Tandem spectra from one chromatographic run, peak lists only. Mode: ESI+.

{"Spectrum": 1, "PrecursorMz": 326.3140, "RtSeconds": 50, "mzs": [303.2901,286.2805,285.2780,267.2677,259.7346,226.8900,201.1861,151.1482,145.1197,139.1071,133.0818,127.1544,104.0781,103.0736], "intensities": [0.25,0.19,1.00,0.09,0.06,0.05,0.06,0.06,0.10,0.06,0.05,0.08,0.07,0.10]}

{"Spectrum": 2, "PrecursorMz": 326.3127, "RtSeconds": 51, "mzs": [304.2919,303.2898,286.2799,285.2771,284.3044,268.2676,267.2696,265.2523,249.2505,159.1398,137.1323,126.1359,123.1130,111.1154], "intensities": [0.13,0.16,0.33,1.00,0.07,0.08,0.14,0.10,0.10,0.07,0.09,0.07,0.06,0.07]}

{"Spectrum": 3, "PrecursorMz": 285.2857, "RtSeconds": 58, "mzs": [247.2400,215.1987,201.1789,191.1801,187.1725,177.1629,159.1365,153.1270,149.1299,145.1232,125.0959,123.1170,111.0822,103.0754], "intensities": [0.81,1.00,0.61,0.70,0.67,0.75,0.58,0.70,0.61,0.60,1.00,0.70,0.61,0.93]}

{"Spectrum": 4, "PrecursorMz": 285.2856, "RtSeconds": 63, "mzs": [247.2415,243.2309,215.1997,209.1933,199.1722,177.1604,173.1485,167.1436,153.1309,145.1214,125.0961,113.0607,107.0870,101.0590], "intensities": [1.00,0.51,0.73,0.51,0.44,0.69,0.60,0.42,0.84,0.65,0.73,0.44,0.53,0.60]}

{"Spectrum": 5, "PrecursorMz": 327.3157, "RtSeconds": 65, "mzs": [304.2862,303.2899,286.2814,285.2784,267.2627,201.1837,187.1187,179.1777,167.1798,145.1219,125.1341,123.1159,97.1043,93.0740], "intensities": [0.09,0.16,0.34,1.00,0.10,0.07,0.06,0.06,0.07,0.07,0.07,0.07,0.10,0.07]}

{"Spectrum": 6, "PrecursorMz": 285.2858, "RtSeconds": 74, "mzs": [247.2400,229.2149,215.2019,195.1800,181.1546,173.1546,153.1301,149.1294,145.1304,139.1086,117.0915,109.1026,103.0763,95.0876], "intensities": [0.67,0.44,0.53,0.39,0.49,0.39,0.59,0.44,0.44,0.57,0.49,0.57,1.00,0.41]}

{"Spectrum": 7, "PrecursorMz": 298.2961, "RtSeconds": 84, "mzs": [275.2562,270.2820,258.2491,257.2464,239.2340,187.1758,151.1495,149.1373,137.1315,134.1044,103.0790,97.0670,95.0851,89.0595], "intensities": [0.27,0.08,0.17,1.00,0.17,0.08,0.14,0.08,0.10,0.08,0.08,0.07,0.09,0.09]}

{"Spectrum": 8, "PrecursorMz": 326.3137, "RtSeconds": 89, "mzs": [304.2892,286.2841,285.2762,267.2667,265.2487,249.2600,247.2373,241.2232,223.2093,165.1587,141.9611,139.1127,129.0914,95.0862], "intensities": [0.10,0.17,1.00,0.14,0.08,0.06,0.08,0.06,0.08,0.06,0.06,0.07,0.06,0.13]}

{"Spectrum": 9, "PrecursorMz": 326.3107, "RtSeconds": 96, "mzs": [304.2901,303.2863,286.2813,285.2776,268.2625,267.2679,199.0992,189.0161,143.1150,137.1287,125.0919,123.1164,111.1137,109.0975], "intensities": [0.09,0.29,0.31,1.00,0.07,0.26,0.07,0.08,0.06,0.07,0.07,0.11,0.08,0.11]}

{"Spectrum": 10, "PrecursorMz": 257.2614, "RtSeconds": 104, "mzs": [231.9290,213.9270,192.1904,177.1064,159.1400,149.1350,149.1153,137.1397,117.0892,111.0816,109.1017,107.0851,103.0756,95.0853], "intensities": [0.72,0.78,0.52,0.52,0.59,0.80,0.54,0.52,0.65,1.00,0.78,0.76,0.98,0.61]}

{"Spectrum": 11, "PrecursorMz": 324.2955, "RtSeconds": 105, "mzs": [304.2862,303.2894,286.2794,285.2782,267.2662,249.2561,209.1913,205.1906,201.1806,199.2115,198.2250,157.0927,121.0965,103.0746], "intensities": [0.15,0.27,0.25,1.00,0.16,0.08,0.08,0.08,0.09,0.10,0.09,0.10,0.10,0.08]}

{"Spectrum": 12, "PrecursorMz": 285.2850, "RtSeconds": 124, "mzs": [247.2453,229.2241,201.1824,195.1744,187.1767,182.1638,168.1500,167.0818,163.1484,159.1385,113.0965,103.0744,97.1008,95.0793], "intensities": [0.27,0.32,0.39,0.25,0.33,0.27,0.26,0.31,0.34,0.30,0.30,1.00,0.37,0.35]}

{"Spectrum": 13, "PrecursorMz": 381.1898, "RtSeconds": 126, "mzs": [335.1739,253.0846,252.0844,251.0819,235.0731,234.0705,233.0681,210.8857,205.0775,187.0642,165.0414,147.0313,137.0654,115.0048], "intensities": [0.10,0.10,0.07,0.41,0.12,0.07,1.00,0.05,0.09,0.10,0.05,0.09,0.05,0.09]}

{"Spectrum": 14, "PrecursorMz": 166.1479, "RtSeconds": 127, "mzs": [150.1195,149.1169,148.0740,147.0329,141.0669,132.0617,131.1070,129.0224,121.0512,119.0530,118.0949,117.0906,112.0470,103.0411], "intensities": [0.16,1.00,0.23,0.28,0.24,0.28,0.37,0.17,0.99,0.14,0.27,0.29,0.95,0.29]}

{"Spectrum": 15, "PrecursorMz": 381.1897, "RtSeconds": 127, "mzs": [347.1732,335.1762,251.0777,235.0724,234.0766,233.0687,219.0825,187.0642,171.0985,161.0470,147.0321,141.1666,115.0039,112.9887], "intensities": [0.08,0.13,0.53,0.07,0.13,1.00,0.08,0.07,0.11,0.09,0.08,0.08,0.09,0.07]}

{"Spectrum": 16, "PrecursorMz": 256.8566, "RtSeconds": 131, "mzs": [237.2138,234.1797,224.1460,223.8187,202.1082,197.9981,193.1471,183.0261,169.9309,167.1512,104.0801,103.0756,102.0931,97.1062], "intensities": [0.44,0.47,0.45,1.00,0.62,0.67,0.84,0.44,0.47,0.40,0.45,0.42,0.73,0.42]}

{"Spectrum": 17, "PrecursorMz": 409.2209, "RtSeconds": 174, "mzs": [363.2057,272.1121,266.1028,265.0945,248.0876,247.0843,219.0867,201.0816,193.0733,185.1136,167.0575,131.0375,129.0208,113.0251], "intensities": [0.15,0.06,0.08,0.39,0.12,1.00,0.09,0.06,0.08,0.08,0.07,0.23,0.12,0.10]}

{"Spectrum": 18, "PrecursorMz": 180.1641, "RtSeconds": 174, "mzs": [164.1364,163.1329,163.0263,157.0519,154.0741,145.0168,131.0378,128.0589,126.0459,119.0540,108.0763,107.0696,102.0980,101.0957], "intensities": [0.12,1.00,0.09,0.08,0.57,0.07,0.07,0.24,0.14,0.14,0.11,0.69,0.07,0.24]}

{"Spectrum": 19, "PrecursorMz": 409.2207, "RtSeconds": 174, "mzs": [407.1577,363.2036,267.1049,265.0960,248.0864,247.0851,237.0963,220.1030,219.0929,193.0710,147.0344,131.0383,129.0223,113.0262], "intensities": [0.12,0.08,0.08,0.72,0.18,1.00,0.08,0.08,0.08,0.12,0.10,0.17,0.13,0.11]}

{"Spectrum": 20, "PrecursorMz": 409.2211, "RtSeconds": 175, "mzs": [363.2004,282.0198,265.0968,248.1242,248.0886,247.0840,219.0882,193.0713,157.0552,149.0449,147.0333,131.0393,129.0203,111.0089], "intensities": [0.12,0.08,0.18,0.10,0.15,1.00,0.14,0.14,0.10,0.07,0.08,0.10,0.07,0.15]}

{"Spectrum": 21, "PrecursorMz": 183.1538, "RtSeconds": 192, "mzs": [159.9681,157.1413,156.1378,154.0821,143.9960,141.9584,113.9633,97.9689], "intensities": [0.03,0.13,1.00,0.03,0.02,0.04,0.04,0.08]}

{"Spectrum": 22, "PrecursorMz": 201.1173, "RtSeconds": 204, "mzs": [177.9798,162.0083,159.9687,158.9591,156.1098,141.9541,130.0624,129.0543,116.0031,112.0478,111.0439,102.0635,101.0590,97.0630], "intensities": [0.20,0.28,0.24,0.15,0.15,0.15,0.16,0.99,0.15,0.34,0.76,0.17,1.00,0.15]}

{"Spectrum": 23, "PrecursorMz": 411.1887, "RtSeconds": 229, "mzs": [395.2079,303.0723,299.0397,258.9406,235.0918,219.0890,218.0871,217.0824,212.0477,110.1183], "intensities": [0.04,0.05,0.04,0.04,0.07,0.10,0.15,1.00,0.04,0.05]}

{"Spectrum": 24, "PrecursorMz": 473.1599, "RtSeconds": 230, "mzs": [315.0684,299.0732,298.0682,297.0627,280.0613,279.0521,261.0182,217.0844,215.0210,198.0134,184.0069,179.0020,160.9883,117.0012], "intensities": [0.09,0.12,0.09,1.00,0.07,0.55,0.07,0.11,0.11,0.07,0.06,0.30,0.24,0.06]}

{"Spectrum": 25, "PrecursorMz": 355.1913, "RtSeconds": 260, "mzs": [350.2212,349.2126,333.0794,332.1983,331.2023,330.0421,313.1958,294.9662,288.9299,218.0684,215.1249,209.9455,189.0860], "intensities": [0.06,0.14,0.08,0.06,0.05,0.11,0.09,0.11,0.07,0.08,0.09,0.09,1.00]}

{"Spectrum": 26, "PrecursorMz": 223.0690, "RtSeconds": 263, "mzs": [223.0662,212.1782,209.0172,208.0371,207.0340,190.9976,183.0910,179.1019,176.9718,172.1074,164.9508,151.0299,105.0358,98.9764], "intensities": [0.78,0.41,0.37,0.41,1.00,0.61,0.46,0.39,0.37,0.41,0.39,0.39,0.37,0.43]}

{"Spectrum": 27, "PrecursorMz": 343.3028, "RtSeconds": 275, "mzs": [341.2558,337.8090,325.2697,304.0941,280.1464,260.1127,242.2395,241.2346,240.2315,210.9142,172.1385,164.0823,163.0755,105.0336], "intensities": [0.04,0.04,0.04,0.05,0.05,0.04,0.03,0.16,1.00,0.05,0.05,0.04,0.09,0.04]}

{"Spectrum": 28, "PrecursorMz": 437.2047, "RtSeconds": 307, "mzs": [435.2845,435.2496,393.8534,392.1902,386.9789,345.8221,303.2351,239.1622,224.1730,140.0161], "intensities": [0.87,0.61,0.83,0.91,0.83,0.87,1.00,1.00,0.87,0.91]}

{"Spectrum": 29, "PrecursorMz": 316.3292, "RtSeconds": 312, "mzs": [272.1517,270.1416,249.9253,244.9652,215.0578,176.0657,151.0934,151.0616,149.0602,133.9641,105.0329], "intensities": [0.31,0.36,0.31,0.30,0.36,0.39,0.30,0.31,1.00,0.30,0.28]}

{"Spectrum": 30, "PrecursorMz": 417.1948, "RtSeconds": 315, "mzs": [415.2080,282.1418,281.1368,136.0816,135.0794,133.0654,129.0540,120.0872,119.0846,117.0680,107.0853,105.0668,104.0614,91.0562], "intensities": [0.16,0.07,0.06,0.07,0.26,0.09,0.08,0.25,1.00,0.07,0.07,0.08,0.06,0.13]}

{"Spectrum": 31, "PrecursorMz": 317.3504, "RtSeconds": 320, "mzs": [294.1165,268.9273,265.0291,255.8436,242.1509,215.9245,207.0402,184.0553,150.0589,149.0603,105.0316,97.1023], "intensities": [0.69,0.66,1.00,0.79,0.76,0.76,0.83,0.66,0.66,0.76,0.72,0.69]}

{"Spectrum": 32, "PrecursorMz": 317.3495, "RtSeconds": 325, "mzs": [273.9043,201.0284,171.9874,167.0358,150.0930,150.0610,149.0572,144.9785,141.1656,134.9854], "intensities": [0.45,0.60,0.43,0.40,0.40,0.49,1.00,0.49,0.53,0.43]}

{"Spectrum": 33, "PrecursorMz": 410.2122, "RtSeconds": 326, "mzs": [371.1753,359.2568,331.2316,323.1691,197.2243,177.0935,122.0194], "intensities": [0.61,0.64,0.64,1.00,0.58,0.58,0.64]}

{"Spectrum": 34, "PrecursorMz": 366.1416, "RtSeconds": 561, "mzs": [366.1364,300.0652,231.1957,214.9607,107.0708,105.0377], "intensities": [1.00,0.36,0.36,0.38,0.35,0.36]}

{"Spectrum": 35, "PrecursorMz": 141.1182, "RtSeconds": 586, "mzs": [113.0901,112.0861,98.9614], "intensities": [0.27,1.00,0.12]}

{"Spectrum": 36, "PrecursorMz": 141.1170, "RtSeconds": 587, "mzs": [112.0872,111.0634,99.0649,98.0697], "intensities": [1.00,0.14,0.14,0.24]}

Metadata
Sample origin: Homo sapiens
Mass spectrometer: maXis
Material: skin swab
Dataset: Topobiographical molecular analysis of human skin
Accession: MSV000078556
